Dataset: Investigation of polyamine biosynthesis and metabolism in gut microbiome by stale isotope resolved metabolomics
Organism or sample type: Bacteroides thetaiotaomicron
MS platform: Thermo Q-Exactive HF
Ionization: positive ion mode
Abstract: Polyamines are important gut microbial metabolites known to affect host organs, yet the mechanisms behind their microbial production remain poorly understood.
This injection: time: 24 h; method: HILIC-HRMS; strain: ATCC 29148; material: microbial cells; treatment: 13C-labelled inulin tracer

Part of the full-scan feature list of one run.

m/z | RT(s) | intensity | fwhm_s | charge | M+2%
349.1717 | 627 | 2.3e5 | 16 | - | -
294.6403 | 628 | 6.4e5 | 18 | - | -
185.1158 | 628 | 3.3e5 | 23 | - | -
106.0866 | 630 | 1.2e6 | 10 | - | -
159.1573 | 630 | 2.7e5 | 27 | - | -
259.1482 | 630 | 2.7e5 | 16 | - | -
260.1716 | 630 | 3.2e5 | 12 | - | -
492.2486 | 631 | 4.0e5 | 18 | 2 | -
235.0382 | 632 | 1.4e6 | 20 | 1 | 5
171.1127 | 632 | 1.3e6 | 46 | - | -
292.1137 | 632 | 2.5e5 | 19 | - | -
232.1654 | 632 | 2.2e5 | 14 | - | -
232.1292 | 632 | 5.4e5 | 15 | - | -
222.6136 | 633 | 2.5e5 | 19 | - | -
242.1498 | 633 | 2.5e5 | 18 | - | -
158.1539 | 634 | 2.4e6 | 30 | - | -
172.0716 | 634 | 1.0e6 | 18 | - | -
408.5422 | 634 | 3.7e5 | 22 | - | -
445.5648 | 634 | 2.4e5 | 20 | - | -
303.1773 | 635 | 4.1e5 | 24 | - | -
386.2143 | 635 | 1.6e6 | 14 | 1 | -
399.1442 | 635 | 1.2e6 | 14 | - | -
262.1033 | 635 | 7.3e5 | 31 | - | -
260.1359 | 635 | 2.4e5 | 16 | - | -
194.1126 | 636 | 5.1e5 | 15 | 2 | -
213.6139 | 636 | 3.3e5 | 21 | - | -
118.0864 | 638 | 3.2e6 | 19 | - | -
193.6109 | 638 | 3.0e6 | 15 | - | -
522.2026 | 638 | 2.2e6 | 39 | - | -
540.2629 | 638 | 1.1e6 | 16 | - | -
221.0767 | 638 | 8.6e5 | 17 | - | -
400.1477 | 638 | 2.9e5 | 12 | - | -
341.2181 | 638 | 2.5e5 | 18 | - | -
380.2025 | 638 | 6.3e5 | 14 | - | -
428.1761 | 638 | 4.0e5 | 16 | 1 | -
545.2183 | 638 | 2.6e5 | 14 | - | -
162.0760 | 639 | 1.1e6 | 25 | - | -
539.2597 | 639 | 4.2e5 | 16 | - | -
185.1032 | 639 | 3.4e5 | 20 | - | -
249.1444 | 639 | 2.7e5 | 17 | - | -
408.8764 | 640 | 2.5e5 | 17 | - | -
262.1508 | 642 | 2.7e6 | 13 | 1 | -
261.1556 | 642 | 6.4e5 | 13 | 1 | 42
289.1616 | 642 | 6.2e5 | 13 | 1 | -
352.1659 | 642 | 3.9e5 | 17 | - | -
476.1982 | 642 | 3.2e5 | 18 | 1 | -
142.0975 | 642 | 2.9e5 | 15 | - | -
234.1447 | 643 | 1.5e6 | 17 | - | -
180.0866 | 643 | 1.3e6 | 20 | - | -
343.1610 | 643 | 4.8e5 | 14 | - | -
248.0876 | 643 | 4.8e5 | 28 | - | -
523.2060 | 643 | 4.5e5 | 39 | - | -
357.1840 | 643 | 3.2e5 | 19 | 3 | -
290.1457 | 644 | 4.6e5 | 16 | - | -
229.6215 | 645 | 2.7e5 | 15 | - | -
273.6349 | 646 | 4.8e5 | 17 | - | -
293.6505 | 647 | 3.7e5 | 21 | - | -
250.1347 | 647 | 4.0e5 | 16 | - | -
309.0747 | 648 | 2.6e5 | 43 | - | -
262.1396 | 649 | 5.6e5 | 23 | - | -
301.1502 | 649 | 3.6e5 | 21 | 1 | -
498.2302 | 649 | 3.3e5 | 21 | - | -
205.0818 | 650 | 2.8e6 | 17 | 1 | -
330.1603 | 650 | 3.3e5 | 22 | - | -
364.1717 | 650 | 4.7e5 | 23 | 2 | -
310.1131 | 650 | 2.3e5 | 18 | - | -
374.1757 | 651 | 2.5e5 | 17 | - | -
304.1612 | 652 | 1.2e6 | 31 | 1 | -
329.1566 | 653 | 2.4e6 | 22 | - | -
296.0974 | 653 | 1.8e6 | 18 | 1 | -
132.0114 | 653 | 1.7e6 | 19 | 1 | -
362.1553 | 653 | 6.6e5 | 21 | 1 | -
374.0571 | 653 | 5.7e5 | 18 | - | -
335.0636 | 653 | 3.1e5 | 17 | - | -
397.1451 | 653 | 2.5e5 | 19 | - | -
86.0064 | 654 | 2.7e5 | 17 | - | -
373.9245 | 656 | 2.6e5 | 16 | - | -
176.9614 | 657 | 1.2e6 | 28 | - | -
278.0633 | 657 | 4.3e5 | 15 | - | -
261.0368 | 657 | 4.0e5 | 16 | - | -
98.9845 | 657 | 3.6e5 | 21 | - | -
233.1132 | 658 | 2.6e5 | 23 | - | -
248.1240 | 658 | 2.5e5 | 17 | - | -
59.0611 | 658 | 1.9e6 | 6 | - | -
204.1342 | 659 | 2.3e6 | 18 | - | -
276.1076 | 659 | 7.3e5 | 13 | - | -
259.1707 | 659 | 4.0e5 | 17 | 2 | -
312.1298 | 660 | 2.4e5 | 14 | - | -
181.0949 | 661 | 2.7e5 | 14 | - | -
193.9880 | 661 | 2.6e5 | 26 | - | -
464.7274 | 661 | 1.3e6 | 24 | - | -
275.1460 | 661 | 4.6e5 | 15 | - | -
205.1375 | 662 | 2.3e5 | 17 | - | -
310.1540 | 663 | 5.9e5 | 17 | 3 | -
418.2039 | 663 | 2.8e5 | 14 | - | -
276.1552 | 664 | 1.7e6 | 14 | 1 | -
242.1861 | 664 | 1.4e6 | 48 | 1 | -
160.0426 | 664 | 1.3e6 | 18 | 1 | -
361.1825 | 664 | 6.6e5 | 19 | 1 | -
465.2287 | 664 | 6.5e5 | 23 | 2 | -
209.6058 | 664 | 4.0e5 | 15 | 2 | -
400.1936 | 664 | 3.8e5 | 34 | 1 | -
122.0635 | 664 | 3.8e5 | 18 | - | -
338.1744 | 664 | 3.7e5 | 17 | - | -
473.2352 | 664 | 3.6e5 | 15 | 1 | -
300.1551 | 664 | 3.5e5 | 18 | - | -
276.1301 | 664 | 3.5e5 | 15 | - | -
219.1338 | 664 | 2.5e5 | 15 | - | -
191.0661 | 664 | 1.1e6 | 19 | - | -
436.7142 | 664 | 8.0e5 | 17 | - | -
176.0375 | 664 | 4.4e5 | 18 | - | -
355.0623 | 664 | 2.3e5 | 21 | - | -
233.1436 | 666 | 5.3e5 | 15 | - | -
175.0535 | 667 | 4.1e5 | 19 | - | -
291.4784 | 667 | 2.7e5 | 14 | 3 | -
175.1189 | 667 | 2.6e5 | 18 | - | -
178.0531 | 669 | 1.1e6 | 21 | 1 | -
244.1289 | 669 | 3.8e5 | 16 | 1 | -
437.2156 | 669 | 3.0e5 | 14 | 2 | -
219.1217 | 669 | 4.4e5 | 14 | - | -
173.0920 | 671 | 2.3e5 | 17 | - | -
104.0709 | 674 | 2.5e6 | 15 | - | -
247.1398 | 674 | 2.0e6 | 24 | - | -
247.1035 | 674 | 5.8e5 | 13 | - | -
492.2575 | 674 | 3.3e5 | 17 | 2 | -
317.1453 | 674 | 3.3e5 | 29 | - | -
391.1704 | 675 | 3.9e5 | 15 | - | -
59.0611 | 676 | 2.5e6 | 22 | - | -
286.1507 | 676 | 1.8e6 | 15 | 1 | -
314.0359 | 676 | 1.4e6 | 38 | - | -
491.7563 | 676 | 6.5e5 | 18 | - | -
208.0273 | 676 | 4.7e5 | 16 | - | -
398.0682 | 677 | 1.7e6 | 16 | 1 | -
365.1795 | 677 | 2.5e5 | 20 | 2 | -
131.0815 | 680 | 6.1e5 | 54 | - | -
290.1456 | 680 | 3.6e5 | 16 | - | -
347.1671 | 681 | 5.6e5 | 18 | - | -
449.1874 | 681 | 3.7e5 | 17 | - | -
186.1236 | 683 | 3.6e5 | 19 | - | -
176.1029 | 683 | 1.0e6 | 16 | 1 | -
267.0568 | 683 | 4.5e5 | 14 | - | -
435.1299 | 683 | 2.9e5 | 12 | - | -
249.0464 | 683 | 2.4e5 | 12 | - | -
180.1495 | 683 | 2.4e5 | 26 | - | -
334.6770 | 683 | 2.3e5 | 17 | - | -
319.1610 | 684 | 2.4e5 | 17 | - | -
59.0611 | 687 | 2.4e6 | 8 | - | -
333.1764 | 687 | 3.1e5 | 15 | - | -
365.6954 | 688 | 1.3e6 | 19 | 1 | -
386.1779 | 688 | 3.0e5 | 16 | 1 | -
272.1350 | 689 | 1.6e6 | 14 | 1 | -
255.1701 | 689 | 9.0e5 | 25 | 1 | -
151.1229 | 689 | 4.7e5 | 35 | - | -
684.2549 | 689 | 4.2e5 | 37 | - | -
388.1345 | 690 | 2.4e5 | 13 | - | -
427.7091 | 690 | 1.5e6 | 22 | 2 | -
366.1970 | 690 | 4.9e5 | 15 | 2 | -
59.0611 | 692 | 2.7e6 | 7 | - | -
131.0815 | 695 | 5.8e5 | 5 | - | -
341.0468 | 696 | 4.2e5 | 19 | - | -
277.1505 | 698 | 5.1e5 | 17 | - | -
302.6377 | 698 | 2.7e5 | 14 | 2 | -
374.0570 | 700 | 7.4e5 | 17 | - | -
319.1134 | 700 | 2.9e5 | 17 | 1 | -
295.1497 | 700 | 2.3e5 | 51 | - | -
435.1718 | 701 | 2.9e5 | 14 | - | -
360.1395 | 703 | 2.7e5 | 14 | 1 | -
348.1398 | 704 | 1.9e6 | 15 | 1 | -
329.1565 | 704 | 3.0e5 | 15 | 1 | -
205.1182 | 704 | 2.2e5 | 30 | - | -
279.1589 | 706 | 7.0e5 | 345 | - | -
474.7041 | 707 | 2.4e5 | 18 | 2 | -
59.0611 | 707 | 2.8e6 | 3 | - | -
338.1751 | 711 | 7.9e5 | 29 | 1 | -
59.0611 | 711 | 2.9e6 | 3 | - | -
90.0554 | 711 | 4.2e5 | 2 | - | -
130.0975 | 712 | 4.0e5 | 10 | - | -
377.1300 | 712 | 2.4e5 | 16 | - | -
59.0611 | 713 | 2.8e6 | 2 | - | -
233.1243 | 714 | 9.5e5 | 19 | 1 | -
335.1557 | 714 | 7.6e5 | 24 | 1 | -
130.0975 | 717 | 4.3e5 | 23 | - | -
86.0605 | 717 | 3.6e5 | 18 | - | -
522.2025 | 717 | 3.1e5 | 16 | - | -
263.0805 | 719 | 3.2e5 | 11 | - | -
262.1394 | 721 | 4.4e5 | 16 | - | -
106.0688 | 721 | 4.2e5 | 6 | - | -
309.1377 | 723 | 4.8e5 | 30 | - | -
86.0605 | 723 | 3.4e5 | 20 | - | -
290.1456 | 724 | 1.7e6 | 14 | - | -
309.1652 | 725 | 1.7e6 | 18 | 1 | -
148.0967 | 725 | 1.4e6 | 29 | 1 | -
259.0923 | 725 | 5.7e5 | 18 | 1 | -
260.1424 | 725 | 4.8e5 | 21 | - | -
114.0916 | 725 | 7.5e5 | 16 | - | -
84.0813 | 725 | 3.0e5 | 44 | - | -
192.1058 | 726 | 2.6e5 | 14 | - | -
59.0611 | 728 | 2.8e6 | 2 | - | -
191.1025 | 728 | 3.0e6 | 14 | - | -
130.0773 | 729 | 2.5e5 | 14 | - | -
304.1612 | 730 | 5.4e5 | 14 | 1 | -
114.0915 | 731 | 8.0e5 | 11 | - | -
143.0814 | 731 | 2.2e5 | 19 | - | -
130.1591 | 732 | 7.9e5 | 4 | - | -
396.3944 | 732 | 7.6e5 | 139 | - | -
172.0603 | 732 | 5.9e5 | 19 | - | -
289.1545 | 732 | 4.9e5 | 23 | 1 | -
149.0233 | 732 | 2.6e5 | 345 | - | -
263.0872 | 733 | 1.2e6 | 12 | 1 | -
106.0688 | 733 | 7.6e5 | 12 | - | -
89.0424 | 733 | 6.9e5 | 13 | 1 | -
90.0554 | 733 | 4.6e5 | 8 | - | -
59.0611 | 734 | 3.1e6 | 6 | - | -
59.0611 | 736 | 2.9e6 | 1 | - | -
131.0815 | 737 | 8.0e5 | 82 | - | -
89.0424 | 737 | 7.3e5 | 3 | - | -
239.1387 | 738 | 6.8e5 | 336 | - | -
101.0794 | 738 | 5.1e5 | 328 | - | -
106.0688 | 740 | 6.3e5 | 10 | - | -
89.0795 | 740 | 3.3e5 | 257 | - | -
248.0763 | 741 | 5.8e5 | 14 | 1 | -
89.0424 | 741 | 5.2e5 | 3 | - | -
391.2837 | 741 | 2.8e5 | 222 | - | -
114.0915 | 742 | 7.9e5 | 4 | - | -
366.3728 | 742 | 2.9e5 | 217 | - | -
59.0611 | 742 | 3.0e6 | 1 | - | -
403.2322 | 743 | 3.6e5 | 646 | - | -
192.0501 | 743 | 3.2e5 | 15 | - | -
59.0611 | 745 | 3.1e6 | 3 | - | -
214.0907 | 745 | 7.2e5 | 206 | - | -
241.1545 | 745 | 5.7e5 | 30 | - | -
114.0919 | 746 | 7.3e5 | 2 | - | -
59.0610 | 747 | 2.7e6 | 1 | - | -
310.3100 | 747 | 5.3e5 | 325 | - | -
354.1795 | 747 | 3.0e5 | 14 | - | -
226.1443 | 748 | 2.6e5 | 5 | - | -
130.1590 | 748 | 8.0e5 | 43 | - | -
216.6317 | 748 | 4.0e5 | 14 | - | -
194.0845 | 749 | 1.7e6 | 660 | - | -
185.1073 | 749 | 3.1e5 | 36 | 1 | -
226.1651 | 750 | 2.3e5 | 9 | - | -
114.0915 | 752 | 8.6e5 | 18 | - | -
340.3478 | 752 | 5.7e5 | 220 | - | -
227.1519 | 752 | 5.0e5 | 25 | - | -
137.1073 | 752 | 2.6e5 | 53 | - | -
209.1283 | 752 | 6.4e5 | 24 | 1 | -
128.0707 | 753 | 1.6e6 | 8 | - | -
188.1154 | 753 | 8.3e5 | 16 | - | -
230.6349 | 754 | 2.3e5 | 16 | - | -
89.0714 | 755 | 1.3e6 | 16 | - | -
226.1443 | 755 | 2.5e5 | 7 | - | -
128.0706 | 759 | 1.1e6 | 5 | - | -
74.0970 | 761 | 4.3e5 | 52 | - | -
355.3679 | 761 | 1.5e6 | 327 | 1 | 3
336.3257 | 761 | 7.2e5 | 222 | 1 | -
190.1073 | 761 | 5.6e5 | 263 | - | -
121.0649 | 762 | 2.8e5 | 4 | - | -
90.0554 | 762 | 4.4e5 | 47 | - | -
145.1335 | 763 | 1.4e6 | 22 | - | -
128.0706 | 763 | 8.8e5 | 9 | - | -
276.1704 | 764 | 9.4e5 | 30 | - | -
121.0649 | 765 | 5.6e5 | 4 | - | -
175.0236 | 765 | 3.8e5 | 17 | - | -
129.0183 | 765 | 2.3e5 | 16 | - | -
238.0919 | 767 | 1.2e6 | 21 | 1 | -
101.0794 | 768 | 5.2e5 | 25 | - | -
121.0649 | 769 | 1.1e6 | 4 | - | -
216.0194 | 769 | 2.9e5 | 19 | - | -
383.7190 | 769 | 1.6e6 | 25 | 2 | -
193.0342 | 770 | 6.2e5 | 17 | - | -
211.0640 | 770 | 3.4e5 | 18 | - | -
407.0426 | 770 | 3.4e5 | 13 | 1 | -
86.0605 | 771 | 3.5e5 | 62 | - | -
114.0915 | 771 | 8.1e5 | 6 | - | -
101.0794 | 774 | 5.3e5 | 16 | - | -
128.0707 | 775 | 5.5e5 | 33 | - | -
90.0918 | 776 | 3.0e5 | 7 | - | -
206.1518 | 777 | 2.1e6 | 23 | 2 | -
132.1019 | 777 | 4.9e5 | 107 | - | -
329.6868 | 777 | 2.4e5 | 23 | - | -
90.0918 | 780 | 4.9e5 | 4 | - | -
307.0590 | 780 | 3.2e5 | 19 | 1 | -
114.0917 | 783 | 7.4e5 | 3 | - | -
295.1220 | 783 | 3.1e5 | 28 | - | -
242.1609 | 784 | 3.0e5 | 22 | - | -
122.0682 | 786 | 7.7e5 | 11 | - | -
90.0918 | 786 | 6.1e5 | 8 | - | -
90.0554 | 786 | 3.4e5 | 3 | - | -
88.1125 | 788 | 4.8e5 | 5 | - | -
104.1073 | 789 | 1.6e6 | 3 | - | -
122.0683 | 789 | 8.3e5 | 5 | - | -
90.0918 | 789 | 6.2e5 | 4 | - | -
114.0918 | 790 | 8.3e5 | 4 | - | -
227.1388 | 791 | 3.5e5 | 27 | 1 | -
176.1473 | 791 | 5.3e5 | 18 | - | -
122.0683 | 793 | 9.3e5 | 3 | - | -
309.1652 | 794 | 1.4e6 | 65 | - | -
90.0918 | 794 | 6.0e5 | 3 | - | -
131.1179 | 795 | 1.2e6 | 22 | 1 | -
88.1125 | 795 | 6.0e5 | 11 | 1 | -
90.0918 | 797 | 5.4e5 | 7 | - | -
122.0683 | 797 | 1.0e6 | 20 | 1 | -
101.0794 | 799 | 5.1e5 | 64 | - | -
105.1106 | 799 | 2.0e6 | 5 | - | -
109.1240 | 799 | 1.3e6 | 4 | - | -
114.0915 | 799 | 9.6e5 | 7 | 1 | -
130.1591 | 799 | 7.2e5 | 76 | - | -
131.0815 | 799 | 6.9e5 | 48 | - | -
74.0970 | 799 | 6.8e5 | 4 | - | -
153.1022 | 799 | 5.9e5 | 26 | - | -
349.1788 | 799 | 3.8e5 | 29 | - | -
90.0554 | 799 | 3.8e5 | 62 | - | -
194.1175 | 799 | 3.1e5 | 599 | - | -
310.1686 | 799 | 2.5e5 | 33 | - | -
152.0705 | 799 | 2.4e5 | 27 | - | -
475.4254 | 800 | 5.9e5 | 28 | 1 | -
104.1029 | 800 | 2.4e5 | 5 | - | -
104.1032 | 800 | 2.4e5 | 3 | - | -
150.0549 | 801 | 5.5e5 | 33 | - | -
284.1965 | 801 | 4.2e5 | 147 | - | -
74.0970 | 804 | 6.5e5 | 3 | - | -
305.1493 | 805 | 2.5e5 | 21 | - | -
104.0711 | 806 | 3.0e6 | 9 | - | -
104.1672 | 806 | 8.4e5 | 3 | 1 | -
104.0462 | 806 | 7.3e5 | 4 | 1 | -
74.0970 | 806 | 7.3e5 | 2 | - | -
104.1029 | 808 | 1.0e6 | 2 | 1 | -
104.0475 | 808 | 6.6e5 | 3 | - | -
104.1015 | 808 | 4.4e5 | 3 | 1 | -
123.0918 | 808 | 4.0e5 | 83 | - | -
104.0334 | 808 | 3.7e5 | 2 | - | -
104.1801 | 808 | 4.0e5 | 6 | - | -
59.0612 | 810 | 2.9e6 | 3 | - | -
104.1038 | 810 | 1.4e6 | 2 | - | -
271.1956 | 810 | 4.6e5 | 38 | - | -
59.0611 | 810 | 3.0e6 | 3 | - | -
104.1034 | 810 | 1.4e6 | 4 | - | -
104.0991 | 811 | 2.8e5 | 2 | - | -
88.1125 | 812 | 3.5e5 | 10 | - | -
104.1148 | 812 | 2.7e5 | 5 | - | -
104.1030 | 812 | 1.6e6 | 5 | - | -
104.1681 | 812 | 7.4e5 | 4 | - | -
104.0338 | 812 | 5.7e5 | 4 | - | -
104.1813 | 813 | 5.6e5 | 2 | - | -
103.9888 | 813 | 3.1e5 | 7 | - | -
242.1497 | 814 | 8.1e5 | 25 | - | -
238.1548 | 814 | 4.7e5 | 25 | - | -
60.0815 | 815 | 9.1e5 | 25 | - | -
108.1207 | 816 | 1.0e6 | 11 | - | -
103.8004 | 816 | 4.5e5 | 17 | - | -
104.4153 | 816 | 4.3e5 | 17 | - | -
104.1033 | 816 | 1.7e6 | 9 | - | -
104.1155 | 816 | 3.9e5 | 3 | - | -
411.2267 | 816 | 2.7e5 | 23 | - | -
59.0738 | 816 | 2.3e5 | 14 | - | -
105.1049 | 818 | 6.0e5 | 2 | - | -
104.1674 | 818 | 1.3e6 | 2 | 1 | -
104.0458 | 818 | 6.8e5 | 11 | 1 | -
104.1035 | 819 | 1.4e6 | 9 | - | -
104.0472 | 819 | 1.3e6 | 3 | 1 | -
204.1534 | 819 | 5.9e5 | 21 | - | -
74.0970 | 821 | 1.0e6 | 20 | - | -
183.1127 | 822 | 4.3e5 | 37 | - | -
104.1809 | 823 | 2.9e5 | 5 | - | -
60.0451 | 825 | 2.4e5 | 14 | - | -
121.0649 | 826 | 2.8e6 | 4 | - | -
104.1814 | 826 | 3.7e5 | 4 | - | -
104.0339 | 826 | 3.7e5 | 4 | - | -
251.1605 | 826 | 3.6e5 | 25 | - | -
104.0711 | 827 | 2.6e6 | 3 | - | -
104.1095 | 829 | 1.7e6 | 2 | 1 | -
104.1676 | 829 | 1.0e6 | 2 | - | -
74.0970 | 829 | 9.0e5 | 3 | - | -
104.0459 | 829 | 5.7e5 | 3 | - | -
104.1138 | 829 | 4.2e5 | 3 | - | -
359.1870 | 829 | 3.3e5 | 20 | - | -
60.0451 | 829 | 2.5e5 | 139 | - | -
104.0478 | 829 | 4.5e5 | 6 | - | -
104.0710 | 831 | 2.7e6 | 5 | - | -
121.0649 | 831 | 2.2e6 | 8 | - | -
104.0710 | 835 | 2.6e6 | 3 | - | -
109.1240 | 835 | 2.5e6 | 6 | - | -
121.0649 | 835 | 1.3e6 | 4 | - | -
306.6763 | 835 | 4.7e5 | 15 | 2 | -
265.1115 | 836 | 7.2e5 | 30 | - | -
357.6927 | 837 | 3.0e5 | 20 | - | -
224.1389 | 837 | 3.0e5 | 38 | - | -
62.0607 | 838 | 1.5e6 | 3 | - | -
121.0652 | 838 | 8.0e5 | 4 | - | -
89.0795 | 839 | 3.2e5 | 10 | - | -
104.1040 | 839 | 3.0e5 | 3 | - | -
74.0970 | 840 | 5.6e5 | 50 | - | -
111.0919 | 840 | 2.8e5 | 56 | - | -
185.6301 | 840 | 2.5e5 | 21 | - | -
62.0607 | 843 | 2.2e6 | 4 | - | -
135.0916 | 843 | 3.2e5 | 34 | - | -
105.1107 | 843 | 1.6e6 | 5 | - | -
104.0709 | 844 | 2.8e6 | 22 | - | -
185.1283 | 844 | 1.2e6 | 22 | 1 | -
369.2492 | 844 | 8.8e5 | 22 | - | -
